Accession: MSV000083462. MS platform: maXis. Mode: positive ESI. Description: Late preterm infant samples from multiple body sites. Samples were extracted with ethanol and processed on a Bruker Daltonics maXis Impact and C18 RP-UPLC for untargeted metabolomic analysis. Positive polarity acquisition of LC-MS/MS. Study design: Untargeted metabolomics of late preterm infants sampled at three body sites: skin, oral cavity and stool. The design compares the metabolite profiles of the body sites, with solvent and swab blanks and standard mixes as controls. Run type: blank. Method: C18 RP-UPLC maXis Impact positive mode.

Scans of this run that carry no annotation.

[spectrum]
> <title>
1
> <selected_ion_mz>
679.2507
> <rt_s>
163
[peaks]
{337.1048, 57}
{338.1086, 10}
{365.1357, 100}
{366.1392, 20}
{367.1452, 4}

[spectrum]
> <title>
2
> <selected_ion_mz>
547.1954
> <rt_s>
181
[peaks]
{233.0800, 16}
{234.0814, 2}
{285.0631, 3}
{337.0142, 2}
{337.0529, 4}
{337.1047, 100}
{338.1080, 20}
{391.0831, 3}
{407.0547, 4}

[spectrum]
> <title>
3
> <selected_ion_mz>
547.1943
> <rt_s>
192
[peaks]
{149.0558, 2}
{215.0214, 4}
{233.0802, 12}
{234.0849, 4}
{337.1048, 100}
{338.1088, 21}
{339.1093, 3}
{407.0509, 3}

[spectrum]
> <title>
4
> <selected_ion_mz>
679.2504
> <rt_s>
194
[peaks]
{337.1046, 51}
{338.1065, 9}
{365.1360, 100}
{366.1396, 23}
{367.1413, 3}

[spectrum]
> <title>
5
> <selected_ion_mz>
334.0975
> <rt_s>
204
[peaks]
{105.0331, 33}
{149.0598, 100}
{150.0635, 11}
{197.0141, 2}
{215.0236, 5}

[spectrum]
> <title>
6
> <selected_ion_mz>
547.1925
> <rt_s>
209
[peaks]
{233.0779, 17}
{267.0615, 2}
{337.1057, 100}
{338.1065, 21}
{407.0572, 6}

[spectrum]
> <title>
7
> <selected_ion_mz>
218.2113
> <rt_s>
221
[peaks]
{77.0379, 11}
{95.0497, 12}
{105.0342, 57}
{117.0043, 5}
{160.9911, 16}
{179.0013, 29}
{197.0116, 58}
{198.0164, 8}
{215.0228, 100}
{216.0255, 14}
{218.2081, 6}

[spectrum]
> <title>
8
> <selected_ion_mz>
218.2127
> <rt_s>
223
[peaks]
{77.0390, 8}
{95.0520, 16}
{105.0334, 81}
{106.0462, 6}
{160.9922, 11}
{179.0013, 34}
{197.0124, 71}
{215.0224, 100}

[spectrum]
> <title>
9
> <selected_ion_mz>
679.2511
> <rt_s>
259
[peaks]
{337.1042, 51}
{338.1075, 10}
{365.1364, 100}
{366.1395, 20}
{367.1447, 2}

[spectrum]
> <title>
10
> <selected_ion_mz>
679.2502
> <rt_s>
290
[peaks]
{337.1044, 52}
{338.1067, 10}
{365.1364, 100}
{366.1375, 21}
{367.1405, 4}

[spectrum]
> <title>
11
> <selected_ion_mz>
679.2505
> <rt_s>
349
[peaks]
{337.1054, 48}
{338.1080, 9}
{365.1363, 100}
{366.1405, 22}
{367.1413, 3}

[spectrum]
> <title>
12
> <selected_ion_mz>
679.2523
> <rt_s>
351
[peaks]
{337.1051, 49}
{338.1085, 10}
{365.1363, 100}
{366.1396, 20}
{367.1444, 4}

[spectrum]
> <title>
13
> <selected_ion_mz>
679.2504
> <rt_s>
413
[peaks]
{337.1044, 46}
{338.1085, 12}
{365.1359, 100}
{366.1392, 20}

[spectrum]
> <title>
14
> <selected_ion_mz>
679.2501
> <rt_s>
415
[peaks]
{337.1046, 48}
{338.1081, 11}
{365.1357, 100}
{366.1389, 24}
{367.1425, 4}

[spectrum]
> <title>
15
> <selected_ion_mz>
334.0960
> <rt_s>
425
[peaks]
{105.0336, 30}
{106.0355, 3}
{149.0601, 100}
{150.0630, 11}
{179.0017, 2}
{197.0121, 6}
{215.0229, 11}
{285.0635, 3}

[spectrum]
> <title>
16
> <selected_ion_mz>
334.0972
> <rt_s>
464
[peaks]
{105.0341, 34}
{106.0365, 5}
{149.0590, 100}
{150.0644, 15}
{178.9997, 5}
{197.0117, 5}
{215.0228, 6}

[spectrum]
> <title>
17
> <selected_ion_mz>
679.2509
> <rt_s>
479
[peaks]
{337.1049, 50}
{338.1080, 12}
{365.1363, 100}
{366.1393, 20}
{367.1426, 3}

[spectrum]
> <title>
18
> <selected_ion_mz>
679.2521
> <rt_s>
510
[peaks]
{337.1047, 48}
{338.1088, 10}
{365.1360, 100}
{366.1398, 22}
{367.1444, 4}

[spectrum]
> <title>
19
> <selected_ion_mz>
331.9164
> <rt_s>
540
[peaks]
{105.0334, 21}
{149.0598, 100}
{150.0653, 12}
{214.8718, 5}

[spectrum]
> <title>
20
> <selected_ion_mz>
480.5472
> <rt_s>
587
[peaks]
{337.1002, 8}
{338.1131, 5}
{480.5508, 100}

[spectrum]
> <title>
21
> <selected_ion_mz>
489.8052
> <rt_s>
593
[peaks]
{334.8065, 47}
{487.3585, 100}

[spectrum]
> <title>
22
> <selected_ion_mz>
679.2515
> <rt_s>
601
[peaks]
{243.0975, 2}
{337.1039, 46}
{338.1084, 9}
{365.1357, 100}
{366.1378, 20}
{367.1418, 3}

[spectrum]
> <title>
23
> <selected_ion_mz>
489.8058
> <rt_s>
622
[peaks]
{316.7928, 23}
{318.7928, 32}
{334.8085, 59}
{336.8000, 33}
{487.3577, 100}

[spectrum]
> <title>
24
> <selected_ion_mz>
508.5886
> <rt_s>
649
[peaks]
{185.0100, 46}
{189.0108, 44}
{318.7997, 38}
{336.8046, 100}
{379.8044, 41}
{381.8061, 62}
{422.8074, 56}
{424.8026, 40}
{426.7975, 76}
{505.3563, 44}

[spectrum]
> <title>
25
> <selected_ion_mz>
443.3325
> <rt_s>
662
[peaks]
{179.0710, 17}
{259.0341, 8}
{315.0970, 14}
{333.1133, 11}
{389.1707, 23}
{443.3369, 100}

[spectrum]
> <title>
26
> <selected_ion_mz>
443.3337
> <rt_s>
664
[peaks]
{105.0329, 6}
{115.9604, 5}
{179.0700, 13}
{259.0335, 16}
{315.0967, 14}
{333.0981, 7}
{389.1718, 17}
{441.3264, 8}
{443.3359, 100}

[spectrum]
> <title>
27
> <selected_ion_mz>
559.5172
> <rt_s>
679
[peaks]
{557.4323, 1}
{559.5180, 100}

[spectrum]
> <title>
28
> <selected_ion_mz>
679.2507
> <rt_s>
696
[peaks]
{337.1048, 46}
{338.1078, 13}
{365.1359, 100}
{366.1394, 24}
{367.1418, 3}

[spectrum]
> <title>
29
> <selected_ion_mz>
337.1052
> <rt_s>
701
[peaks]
{115.9647, 3}
{335.1834, 10}
{337.1048, 100}

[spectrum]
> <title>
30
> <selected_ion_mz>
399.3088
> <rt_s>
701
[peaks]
{115.9639, 13}
{379.3181, 5}
{399.3079, 100}
